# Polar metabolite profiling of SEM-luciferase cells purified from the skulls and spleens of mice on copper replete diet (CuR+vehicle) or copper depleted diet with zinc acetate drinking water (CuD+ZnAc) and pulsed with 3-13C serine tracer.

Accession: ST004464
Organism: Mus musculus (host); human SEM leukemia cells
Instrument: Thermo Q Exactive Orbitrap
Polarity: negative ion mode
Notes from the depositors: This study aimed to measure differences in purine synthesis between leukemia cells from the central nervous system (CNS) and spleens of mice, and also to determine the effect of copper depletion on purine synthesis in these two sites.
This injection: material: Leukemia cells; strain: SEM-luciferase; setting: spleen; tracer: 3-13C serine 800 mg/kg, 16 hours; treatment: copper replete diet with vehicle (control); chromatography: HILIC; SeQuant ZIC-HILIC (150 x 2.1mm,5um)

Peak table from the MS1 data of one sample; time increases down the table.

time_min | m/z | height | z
6.93 | 161.046 | 2.2e5 | -
6.95 | 75.009 | 2.0e6 | -
6.95 | 396.972 | 1.0e6 | -
6.95 | 313.024 | 7.5e5 | -
6.95 | 359.024 | 5.0e5 | -
6.95 | 329.073 | 4.2e5 | -
6.95 | 210.034 | 3.3e5 | -
6.95 | 102.028 | 2.4e5 | -
6.97 | 381.049 | 2.3e6 | -
6.97 | 263.059 | 1.6e6 | -
6.97 | 293.050 | 1.6e6 | -
6.97 | 189.022 | 1.1e6 | -
6.97 | 341.020 | 1.0e6 | -
6.97 | 291.054 | 8.3e5 | -
6.97 | 380.066 | 8.1e5 | -
6.97 | 290.993 | 7.7e5 | -
6.97 | 331.029 | 6.3e5 | -
6.97 | 322.003 | 5.7e5 | -
6.97 | 362.055 | 5.1e5 | -
6.97 | 395.046 | 3.5e5 | -
6.97 | 290.057 | 3.2e5 | -
6.97 | 167.018 | 3.1e5 | -
6.97 | 128.010 | 2.7e5 | -
6.97 | 162.969 | 2.7e5 | -
6.97 | 201.052 | 2.0e5 | -
6.97 | 171.067 | 2.0e5 | -
6.97 | 361.058 | 1.7e5 | -
6.99 | 100.988 | 4.4e5 | -
6.99 | 271.068 | 4.1e5 | -
6.99 | 467.087 | 3.1e5 | -
6.99 | 353.037 | 2.7e5 | -
6.99 | 350.054 | 2.7e5 | -
7.01 | 157.012 | 2.5e6 | -
7.01 | 135.025 | 1.9e6 | -
7.01 | 112.988 | 1.5e6 | -
7.01 | 135.026 | 1.4e6 | -
7.01 | 95.980 | 7.2e5 | -
7.01 | 135.037 | 7.0e5 | -
7.01 | 279.038 | 4.6e5 | -
7.01 | 185.969 | 4.3e5 | -
7.01 | 476.011 | 3.0e5 | -
7.01 | 348.056 | 2.9e5 | -
7.01 | 366.997 | 2.9e5 | -
7.01 | 327.191 | 2.8e5 | -
7.01 | 291.008 | 2.0e5 | -
7.01 | 377.074 | 1.9e5 | -
7.01 | 125.995 | 1.9e5 | -
7.01 | 201.114 | 1.8e5 | -
7.01 | 391.089 | 1.8e5 | -
7.01 | 243.031 | 1.8e5 | -
7.03 | 127.004 | 1.4e6 | -
7.03 | 352.058 | 4.9e5 | -
7.03 | 239.004 | 3.9e5 | -
7.03 | 161.027 | 3.1e5 | -
7.03 | 101.036 | 2.9e5 | -
7.03 | 140.036 | 2.4e5 | -
7.03 | 118.051 | 2.3e5 | -
7.03 | 118.015 | 1.9e5 | -
7.05 | 117.020 | 2.1e6 | -
7.05 | 236.106 | 2.4e5 | -
7.05 | 172.986 | 2.0e5 | -
7.07 | 135.039 | 3.7e5 | -
7.07 | 185.046 | 2.7e5 | -
7.07 | 136.004 | 2.2e5 | -
7.07 | 227.005 | 2.0e5 | -
7.07 | 81.046 | 1.8e5 | -
7.09 | 365.994 | 1.9e6 | -
7.09 | 86.025 | 3.8e5 | -
7.11 | 181.072 | 1.8e6 | -
7.11 | 333.045 | 5.4e5 | -
7.11 | 265.149 | 4.5e5 | -
7.11 | 127.898 | 2.3e5 | -
7.11 | 363.057 | 2.1e5 | -
7.11 | 154.985 | 1.5e5 | -
7.13 | 294.992 | 1.5e6 | -
7.13 | 296.989 | 1.1e6 | 1
7.13 | 166.055 | 1.0e6 | -
7.13 | 123.902 | 8.8e5 | -
7.13 | 88.041 | 5.7e5 | -
7.13 | 200.998 | 2.4e5 | -
7.13 | 139.994 | 2.0e5 | -
7.14 | 352.070 | 3.1e5 | -
7.16 | 363.075 | 5.4e5 | -
7.16 | 161.036 | 3.4e5 | -
7.16 | 222.999 | 2.4e5 | -
7.16 | 131.024 | 2.3e5 | -
7.16 | 248.080 | 2.3e5 | -
7.16 | 343.029 | 2.1e5 | -
7.18 | 192.989 | 1.5e6 | -
7.18 | 174.041 | 7.7e5 | -
7.18 | 194.986 | 5.3e5 | -
7.18 | 214.986 | 2.3e5 | -
7.20 | 248.974 | 2.8e6 | -
7.20 | 220.984 | 9.3e5 | -
7.20 | 361.040 | 5.1e5 | -
7.20 | 145.029 | 2.2e5 | -
7.22 | 311.063 | 1.2e6 | -
7.22 | 257.037 | 4.8e5 | -
7.22 | 393.050 | 4.8e5 | -
7.22 | 391.070 | 4.1e5 | -
7.22 | 222.981 | 4.1e5 | -
7.22 | 98.490 | 2.5e5 | -
7.22 | 570.999 | 2.4e5 | -
7.22 | 307.067 | 1.8e5 | -
7.24 | 157.037 | 4.2e5 | -
7.24 | 217.049 | 4.1e5 | -
7.24 | 134.895 | 2.8e5 | -
7.26 | 323.044 | 7.8e5 | -
7.26 | 136.863 | 7.2e5 | -
7.26 | 144.003 | 7.1e5 | -
7.26 | 351.039 | 5.4e5 | -
7.26 | 230.968 | 1.9e5 | -
7.28 | 289.038 | 2.9e6 | -
7.28 | 134.865 | 1.6e6 | -
7.28 | 232.984 | 1.2e6 | -
7.28 | 305.016 | 1.1e6 | -
7.28 | 160.992 | 7.6e5 | -
7.28 | 317.016 | 3.0e5 | -
7.28 | 297.024 | 2.2e5 | -
7.30 | 213.982 | 2.1e6 | -
7.30 | 202.973 | 1.7e6 | -
7.30 | 347.044 | 1.5e6 | -
7.30 | 317.033 | 1.5e6 | -
7.30 | 204.970 | 5.5e5 | -
7.30 | 349.059 | 4.9e5 | -
7.30 | 234.981 | 4.2e5 | -
7.30 | 227.016 | 3.8e5 | -
7.32 | 132.868 | 2.4e6 | -
7.32 | 158.994 | 1.5e6 | -
7.32 | 318.053 | 1.1e6 | -
7.32 | 288.042 | 1.0e6 | -
7.32 | 144.990 | 7.7e5 | -
7.32 | 185.010 | 7.5e5 | -
7.32 | 316.037 | 5.1e5 | -
7.32 | 124.008 | 2.0e5 | -
7.34 | 145.061 | 2.9e6 | -
7.34 | 145.026 | 1.6e6 | -
7.34 | 246.058 | 7.1e5 | -
7.34 | 346.048 | 4.8e5 | -
7.34 | 290.041 | 4.0e5 | -
7.36 | 145.004 | 2.4e6 | -
7.36 | 319.032 | 9.3e5 | -
7.38 | 373.079 | 5.2e5 | -
7.38 | 333.029 | 3.9e5 | -
7.39 | 216.994 | 3.1e6 | -
7.39 | 299.022 | 9.8e5 | -
7.39 | 328.037 | 8.7e5 | -
7.39 | 307.032 | 7.1e5 | -
7.39 | 170.010 | 5.5e5 | -
7.39 | 91.717 | 5.3e5 | -
7.39 | 253.057 | 4.2e5 | -
7.41 | 329.033 | 2.6e6 | 1
7.41 | 175.017 | 2.6e6 | -
7.41 | 112.988 | 2.1e6 | -
7.41 | 247.047 | 2.0e6 | -
7.41 | 285.026 | 8.1e5 | -
7.41 | 201.018 | 6.6e5 | -
7.41 | 198.983 | 5.9e5 | -
7.41 | 303.050 | 4.2e5 | -
7.41 | 175.009 | 4.0e5 | -
7.41 | 393.050 | 3.2e5 | -
7.43 | 345.028 | 2.2e6 | -
7.43 | 175.015 | 1.3e6 | -
7.45 | 145.024 | 2.4e6 | -
7.45 | 196.986 | 1.9e6 | -
7.45 | 152.996 | 1.3e6 | -
7.45 | 125.900 | 4.0e5 | -
7.47 | 222.992 | 1.0e6 | -
7.47 | 344.032 | 7.7e5 | -
7.47 | 236.998 | 3.6e5 | -
7.47 | 361.023 | 3.2e5 | -
7.49 | 233.078 | 2.6e6 | -
7.49 | 215.068 | 2.4e6 | -
7.49 | 160.842 | 1.7e6 | -
7.49 | 178.976 | 6.1e5 | -
7.49 | 379.034 | 4.1e5 | -
7.51 | 199.805 | 1.4e6 | -
7.51 | 145.028 | 1.3e6 | -
7.51 | 215.033 | 7.0e5 | -
7.51 | 140.983 | 6.3e5 | -
7.51 | 88.012 | 4.3e5 | -
7.53 | 286.001 | 1.5e6 | -
7.53 | 144.966 | 1.4e6 | -
7.53 | 72.943 | 1.1e6 | -
7.53 | 244.023 | 1.0e6 | -
7.53 | 124.988 | 8.9e5 | -
7.53 | 70.946 | 8.4e5 | -
7.53 | 145.038 | 6.7e5 | -
7.53 | 154.994 | 3.4e5 | -
7.55 | 112.988 | 3.0e6 | -
7.55 | 197.808 | 2.8e6 | -
7.55 | 183.007 | 2.6e6 | -
7.55 | 201.022 | 2.3e6 | -
7.55 | 195.811 | 1.7e6 | -
7.55 | 245.039 | 1.7e6 | -
7.55 | 162.840 | 1.6e6 | -
7.55 | 185.004 | 9.4e5 | -
7.55 | 170.834 | 9.3e5 | -
7.55 | 217.036 | 9.1e5 | -
7.55 | 164.836 | 9.0e5 | -
7.55 | 96.922 | 6.7e5 | -
7.55 | 199.025 | 5.4e5 | -
7.55 | 313.034 | 5.0e5 | -
7.55 | 230.998 | 4.7e5 | -
7.55 | 334.048 | 4.6e5 | -
7.55 | 189.041 | 4.3e5 | -
7.57 | 391.034 | 2.7e6 | -
7.57 | 123.062 | 1.7e6 | -
7.57 | 154.063 | 1.4e6 | -
7.57 | 145.063 | 1.4e6 | -
7.57 | 321.967 | 1.2e6 | -
7.57 | 212.999 | 8.2e5 | -
7.57 | 285.990 | 8.1e5 | -
7.57 | 257.045 | 7.9e5 | -
7.57 | 200.021 | 7.9e5 | -
7.57 | 175.007 | 5.5e5 | -
7.57 | 193.008 | 5.1e5 | -
7.59 | 359.044 | 2.2e6 | -
7.59 | 211.002 | 2.1e6 | -
7.59 | 175.089 | 1.5e6 | -
7.59 | 278.003 | 1.5e6 | -
7.59 | 383.048 | 1.4e6 | -
7.59 | 174.964 | 1.0e6 | -
7.59 | 175.042 | 7.7e5 | -
7.59 | 358.048 | 6.8e5 | -
7.59 | 349.999 | 6.7e5 | -
7.59 | 291.073 | 6.3e5 | -
7.59 | 86.001 | 6.3e5 | -
7.59 | 206.031 | 6.1e5 | -
7.59 | 237.062 | 5.5e5 | -
7.59 | 295.068 | 4.5e5 | -
7.59 | 245.007 | 4.3e5 | -
7.59 | 546.959 | 4.2e5 | -
7.59 | 275.014 | 3.9e5 | -
7.59 | 395.084 | 3.7e5 | -
7.59 | 401.059 | 3.5e5 | -
7.59 | 281.052 | 3.5e5 | -
7.59 | 586.994 | 3.4e5 | -
7.61 | 439.150 | 1.5e6 | -
7.61 | 391.090 | 1.3e6 | -
7.61 | 275.042 | 1.2e6 | -
7.61 | 409.100 | 8.9e5 | -
7.61 | 390.038 | 8.7e5 | -
7.61 | 322.051 | 5.7e5 | -
7.61 | 183.013 | 4.4e5 | -
7.61 | 161.036 | 4.4e5 | -
7.61 | 382.966 | 3.6e5 | -
7.61 | 130.062 | 3.6e5 | -
7.62 | 125.025 | 1.2e6 | -
7.62 | 392.037 | 4.7e5 | -
7.62 | 187.098 | 3.9e5 | -
7.64 | 311.063 | 2.6e6 | 1
7.64 | 155.035 | 1.0e6 | -
7.64 | 165.033 | 9.3e5 | -
7.64 | 562.955 | 5.0e5 | -
7.64 | 402.118 | 5.0e5 | -
7.64 | 202.973 | 5.0e5 | -
7.64 | 354.058 | 2.7e5 | -
7.66 | 163.074 | 2.5e6 | -
7.66 | 233.067 | 1.1e6 | -
7.66 | 215.057 | 1.1e6 | -
7.66 | 75.009 | 8.6e5 | -
7.66 | 224.997 | 6.7e5 | -
7.66 | 308.068 | 5.2e5 | -
7.66 | 451.091 | 4.6e5 | -
7.66 | 336.063 | 4.6e5 | -
7.66 | 392.093 | 3.9e5 | -
7.66 | 371.084 | 3.1e5 | -
7.66 | 274.038 | 2.9e5 | -
7.66 | 278.061 | 2.4e5 | -
7.68 | 232.984 | 2.4e6 | 1
7.68 | 337.059 | 1.7e6 | -
7.68 | 364.059 | 1.6e6 | -
7.68 | 357.069 | 1.3e6 | -
7.68 | 130.051 | 7.0e5 | -
7.68 | 137.025 | 6.8e5 | -
7.68 | 280.974 | 6.0e5 | -
7.68 | 143.035 | 5.1e5 | -
7.68 | 191.037 | 4.1e5 | -
7.68 | 284.023 | 2.5e5 | -
7.68 | 185.046 | 2.1e5 | -
7.68 | 142.996 | 2.1e5 | -
7.70 | 223.000 | 1.8e6 | -
7.70 | 422.145 | 1.7e6 | 1
7.70 | 288.971 | 7.7e5 | -
7.70 | 353.072 | 7.2e5 | -
7.70 | 448.124 | 5.2e5 | -
7.70 | 369.086 | 5.2e5 | -
7.70 | 333.078 | 4.6e5 | -
7.70 | 317.050 | 2.8e5 | -
7.70 | 361.078 | 2.1e5 | -
7.72 | 309.064 | 2.0e6 | 1
7.72 | 363.056 | 1.6e6 | -
7.72 | 578.950 | 9.9e5 | 1
7.72 | 383.065 | 8.9e5 | -
7.72 | 335.080 | 7.4e5 | -
7.72 | 664.120 | 5.9e5 | -
7.72 | 269.015 | 4.6e5 | -
7.72 | 262.065 | 4.3e5 | -
7.72 | 199.171 | 3.4e5 | -
7.72 | 159.067 | 3.4e5 | -
7.72 | 316.118 | 2.7e5 | -
7.72 | 379.090 | 2.2e5 | -
7.74 | 348.063 | 2.4e6 | -
7.74 | 272.089 | 2.3e6 | 1
7.74 | 112.988 | 1.9e6 | -
7.74 | 169.015 | 1.8e6 | -
7.74 | 256.096 | 1.7e6 | 1
7.74 | 151.004 | 9.6e5 | -
7.74 | 342.077 | 8.5e5 | -
7.74 | 366.058 | 7.2e5 | -
7.74 | 299.102 | 3.6e5 | -
7.74 | 265.038 | 2.8e5 | -
7.74 | 411.080 | 2.2e5 | -
7.74 | 431.120 | 2.1e5 | -
7.74 | 163.077 | 1.9e5 | -
7.76 | 197.022 | 1.5e6 | -
7.76 | 234.981 | 8.6e5 | -
7.76 | 439.091 | 5.2e5 | -
7.76 | 177.041 | 4.6e5 | -
7.76 | 166.999 | 4.0e5 | -
7.76 | 138.002 | 3.9e5 | -
7.76 | 273.977 | 3.2e5 | -
7.76 | 337.332 | 2.7e5 | -
7.76 | 198.005 | 2.2e5 | -
7.78 | 432.129 | 2.1e6 | 1
7.78 | 394.993 | 3.9e5 | -
7.78 | 175.053 | 2.6e5 | -
7.78 | 327.192 | 2.0e5 | -
7.78 | 185.970 | 1.9e5 | -
7.80 | 80.965 | 1.6e6 | -
7.80 | 135.945 | 1.2e6 | -
7.80 | 88.004 | 1.0e6 | -
7.80 | 187.023 | 9.7e5 | -
7.80 | 275.093 | 6.7e5 | -
7.80 | 291.970 | 5.1e5 | -
7.80 | 284.268 | 4.9e5 | -
7.80 | 199.991 | 4.4e5 | -
7.80 | 226.049 | 4.2e5 | -
7.80 | 123.009 | 3.8e5 | -
7.80 | 382.081 | 3.5e5 | -
7.80 | 114.056 | 3.5e5 | -
7.80 | 382.069 | 3.4e5 | -
7.80 | 269.213 | 3.0e5 | -
7.80 | 279.073 | 2.8e5 | -
7.80 | 137.036 | 2.8e5 | -
7.80 | 313.166 | 2.6e5 | -
7.80 | 200.986 | 2.5e5 | -
7.80 | 321.986 | 2.3e5 | -
7.82 | 353.055 | 1.5e6 | -
7.82 | 229.987 | 7.7e5 | -
7.82 | 402.015 | 5.6e5 | -
7.82 | 304.062 | 5.6e5 | -
7.82 | 193.036 | 4.3e5 | -
7.82 | 250.029 | 3.6e5 | -
7.82 | 192.989 | 3.3e5 | -
7.82 | 277.975 | 3.2e5 | -
7.82 | 495.081 | 2.9e5 | -
7.82 | 416.948 | 2.5e5 | -
7.82 | 171.140 | 1.8e5 | -
7.84 | 221.082 | 5.5e5 | -
7.84 | 137.941 | 5.4e5 | -
7.84 | 153.020 | 3.9e5 | -
7.84 | 128.009 | 2.7e5 | -
7.84 | 100.012 | 2.6e5 | -
7.84 | 80.012 | 2.4e5 | -
7.84 | 392.065 | 2.0e5 | -
7.85 | 112.988 | 2.2e6 | -
7.85 | 212.003 | 2.2e6 | -
7.85 | 165.002 | 1.2e6 | -
7.85 | 293.177 | 1.2e6 | 1
7.85 | 121.012 | 1.2e6 | -
7.85 | 122.991 | 1.0e6 | -
7.85 | 138.015 | 9.3e5 | -
7.85 | 92.048 | 6.4e5 | -
7.85 | 100.986 | 5.9e5 | -
7.85 | 168.985 | 5.3e5 | -
7.85 | 173.046 | 4.9e5 | -
7.85 | 430.010 | 3.9e5 | -
7.85 | 179.057 | 3.8e5 | -
7.85 | 307.067 | 3.0e5 | -
7.85 | 130.999 | 3.0e5 | -
7.87 | 432.026 | 2.1e6 | 1
7.87 | 80.965 | 2.0e6 | -
7.87 | 563.951 | 1.8e6 | -
7.87 | 259.985 | 1.6e6 | -
7.87 | 281.471 | 1.0e6 | 2
7.87 | 127.999 | 9.9e5 | -
7.87 | 170.009 | 7.9e5 | -
7.87 | 419.065 | 5.9e5 | -
7.87 | 110.025 | 5.9e5 | -
7.87 | 448.020 | 5.4e5 | -
7.87 | 144.031 | 4.4e5 | -
7.87 | 167.005 | 3.8e5 | -
7.87 | 327.181 | 3.5e5 | -
7.87 | 297.244 | 2.7e5 | -
7.87 | 288.918 | 2.4e5 | -
7.87 | 115.077 | 2.3e5 | -
7.87 | 161.046 | 1.9e5 | -
7.87 | 172.958 | 1.9e5 | -
